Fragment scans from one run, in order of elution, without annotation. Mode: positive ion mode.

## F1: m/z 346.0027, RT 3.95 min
strong (>30%): 95.0591 98.0921 99.0899 102.0557 112.0011 112.0942 116.9483 258.0312 302.0271 303.0309

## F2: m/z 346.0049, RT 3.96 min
strong (>30%): 112.0959 302.0143
medium (5-30%): 113.1003 114.9626 131.9752 258.0197 259.0654 304.1429 312.8664 346.0015

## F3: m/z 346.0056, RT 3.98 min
strong (>30%): 97.0741 112.0971 302.0392 303.0141
medium (5-30%): 100.9496 111.0904 148.9964 256.0225 287.0452 300.0400

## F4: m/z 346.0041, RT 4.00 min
strong (>30%): 258.0329 302.0188
medium (5-30%): 97.0790 99.1014 102.9580 111.0945 112.1132 115.9867 145.9816 230.0132

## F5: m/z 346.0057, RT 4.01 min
strong (>30%): 97.0648 111.0902 114.9968 258.0285 302.0259
medium (5-30%): 110.0674 136.0537 184.9994 216.0172 303.0023

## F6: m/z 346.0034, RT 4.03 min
strong (>30%): 112.0920 258.0235 302.0145
medium (5-30%): 100.0820 105.9451 113.9633 128.9663 259.0271 276.0398 334.3054

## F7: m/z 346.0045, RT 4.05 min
strong (>30%): 97.0724 112.1016 302.0208
medium (5-30%): 113.0882 114.9677 115.9766 118.9643 303.0327 304.9613
weak (<5%): 302.2660

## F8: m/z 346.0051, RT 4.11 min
strong (>30%): 97.0611 111.0892 112.0902 162.9813 302.0140
medium (5-30%): 117.9859 130.9658 164.9766 215.8643 258.0276

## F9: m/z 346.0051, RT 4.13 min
strong (>30%): 112.0937 302.0247 304.0120
medium (5-30%): 99.0828 114.9406 145.9832 171.0270 248.0255 258.0232 303.0655

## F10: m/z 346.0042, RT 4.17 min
strong (>30%): 97.0694 111.0835 112.0960 114.9832 150.9897 287.8633 302.0202 303.0323
medium (5-30%): 154.9858 322.9509

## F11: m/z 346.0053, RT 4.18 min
strong (>30%): 112.0961 302.0185
medium (5-30%): 98.0778 99.0817 99.9762 100.0993 111.1133 268.9845 303.0881 304.0537

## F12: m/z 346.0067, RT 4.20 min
strong (>30%): 112.1050 228.8185 302.0226
medium (5-30%): 101.9652 111.0824 113.0992 156.1007 258.0501 269.8820 303.0324

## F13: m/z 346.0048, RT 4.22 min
strong (>30%): 112.0925 302.0185
medium (5-30%): 97.0811 114.9343 116.9845 136.0591 145.0043 258.0254 274.0937 303.0314

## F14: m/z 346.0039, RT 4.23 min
strong (>30%): 97.0686 100.9521 112.0944 288.7858 302.0089 346.0061
medium (5-30%): 99.0881 258.0229 303.0207 308.8402

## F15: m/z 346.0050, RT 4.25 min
strong (>30%): 112.0965 302.0087
medium (5-30%): 99.0827 111.0887 130.0255 150.8769 171.0806 258.0125 280.1146 303.0278

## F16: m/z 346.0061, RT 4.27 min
strong (>30%): 97.0712 111.0990 112.0985 302.0209
medium (5-30%): 99.0899 157.8410 258.0301 302.1132 303.0107 344.0349

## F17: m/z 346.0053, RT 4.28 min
strong (>30%): 97.0716 112.0911 302.0128
medium (5-30%): 114.9350 134.9496 168.0262 258.0365 258.1157 271.0979 300.0118

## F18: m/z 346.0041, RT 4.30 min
strong (>30%): 97.0671 112.0908 302.0177 303.0253
medium (5-30%): 98.9674 111.0819 113.0983 133.0423 258.9204 260.8877

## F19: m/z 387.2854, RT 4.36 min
strong (>30%): 97.0609 271.1965 387.2823
medium (5-30%): 95.0793 107.0962 109.0638 233.9671 287.2106 304.1472 355.0388

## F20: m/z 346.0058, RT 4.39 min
strong (>30%): 99.0882 111.0883 112.1198 258.0259 259.0273 302.0170 303.0103 327.8569
medium (5-30%): 116.9861 127.9704

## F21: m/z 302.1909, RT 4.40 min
strong (>30%): 102.0891 302.1892
medium (5-30%): 103.0944 262.9547 282.9267
weak (<5%): 267.2151

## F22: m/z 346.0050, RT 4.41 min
strong (>30%): 112.0967 302.0116
medium (5-30%): 97.0707 116.9636 164.9982 208.2005 263.8799 275.2544 299.0393 303.0000

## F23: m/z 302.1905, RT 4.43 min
strong (>30%): 93.0609 102.0842 103.1022 123.1039 128.1077 231.2773 281.8806 286.9955

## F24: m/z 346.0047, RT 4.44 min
strong (>30%): 112.1043 302.0251
medium (5-30%): 109.0194 111.0868 113.0083 259.0703 261.0120 279.9756 302.1509 344.0087

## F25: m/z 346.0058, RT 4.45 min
strong (>30%): 97.0667 112.0914 113.0945 302.0139
medium (5-30%): 96.0336 98.0845 117.9511 234.7559 258.0311 344.0579

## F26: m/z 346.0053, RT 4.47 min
strong (>30%): 112.0979 299.0537 302.0188 311.3653
medium (5-30%): 101.9570 157.0062 299.8418 300.0507 313.0108 343.0484

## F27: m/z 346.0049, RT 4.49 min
strong (>30%): 97.0688 112.1006 258.0257 302.0123
medium (5-30%): 111.0819 115.9767 256.0151 259.0451 303.0292 323.8182

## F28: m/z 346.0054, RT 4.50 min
strong (>30%): 112.0969 302.0203
medium (5-30%): 97.0675 101.9559 111.0857 114.9613 258.0316 300.0221 302.1100 305.9599

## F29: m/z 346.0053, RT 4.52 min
strong (>30%): 97.0777 112.0992
medium (5-30%): 99.0966 105.0685 148.9727 258.0277 264.2322 302.0414 302.8971 346.0052

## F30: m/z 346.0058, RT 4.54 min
strong (>30%): 97.0664 112.0942 302.0099 303.1278
medium (5-30%): 95.0627 110.0714 111.0842 133.9822 160.0267 335.0446

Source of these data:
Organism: Homo sapiens
Mass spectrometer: micrOTOF-Q II
Study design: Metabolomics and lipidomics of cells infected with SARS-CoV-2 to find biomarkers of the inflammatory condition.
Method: HPLC-MS, micrOTOF-Q II
Project: Study on the metabolomics and lipidomics approach of cells infected by SARS-CoV-2 virus (Brazil)
